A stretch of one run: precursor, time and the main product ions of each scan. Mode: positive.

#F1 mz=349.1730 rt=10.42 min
83.0843/0.581 123.1243/0.605 328.9651/0.535 347.1738/1.000

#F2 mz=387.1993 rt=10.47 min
80.9467/0.059 131.0689/0.044 133.0819/0.073 164.9059/0.055 203.0953/0.061 221.9214/0.042 271.2169/0.059 327.0770/0.040 330.0619/0.038 341.2007/0.184 371.2236/0.071 385.2054/0.042 385.2572/0.210 385.2975/0.091 387.2029/1.000

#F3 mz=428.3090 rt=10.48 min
90.9808/0.106 156.9867/0.133 191.8946/0.239 228.9656/0.139 291.0791/0.179 352.9722/0.106 375.9886/0.199 392.9134/0.199 412.3122/0.126 428.3057/1.000

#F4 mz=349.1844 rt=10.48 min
89.0565/0.087 151.0998/0.071 219.0675/0.055 254.0800/0.055 279.1872/0.065 347.1635/0.061 349.1821/1.000

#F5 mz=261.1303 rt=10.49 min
93.0694/0.055 174.1278/0.082 220.1661/0.053 220.8661/0.043 261.1281/1.000

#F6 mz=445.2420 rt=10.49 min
154.9939/0.029 183.0531/0.035 203.0372/0.033 286.1620/0.032 307.2600/0.036 308.8831/0.039 312.9838/0.043 342.1824/0.025 365.9641/0.028 387.1947/0.032 389.7112/0.031 399.2315/0.052 400.2407/0.040 440.9107/0.027 442.4085/0.035 443.2967/0.310 443.3361/0.084 445.2391/1.000

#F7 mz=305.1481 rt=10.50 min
91.0539/0.360 113.0613/1.000 194.0659/0.500 229.1307/0.380 241.0030/0.480 282.9580/0.420 298.9201/0.540 303.1005/0.480 303.1412/0.580

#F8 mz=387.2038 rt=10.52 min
90.9749/0.034 171.0339/0.039 216.9269/0.056 241.0113/0.052 283.1561/0.111 307.1512/0.039 339.1509/0.035 340.9709/0.035 341.1905/0.184 342.1951/0.042 385.2547/0.310 385.2892/0.054 387.1995/1.000

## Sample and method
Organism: Homo sapiens
Acquired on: maXis impact HD
Run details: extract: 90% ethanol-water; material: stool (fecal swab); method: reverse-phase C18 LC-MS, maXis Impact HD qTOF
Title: American Gut Phase 1 - Metabolomics
Repository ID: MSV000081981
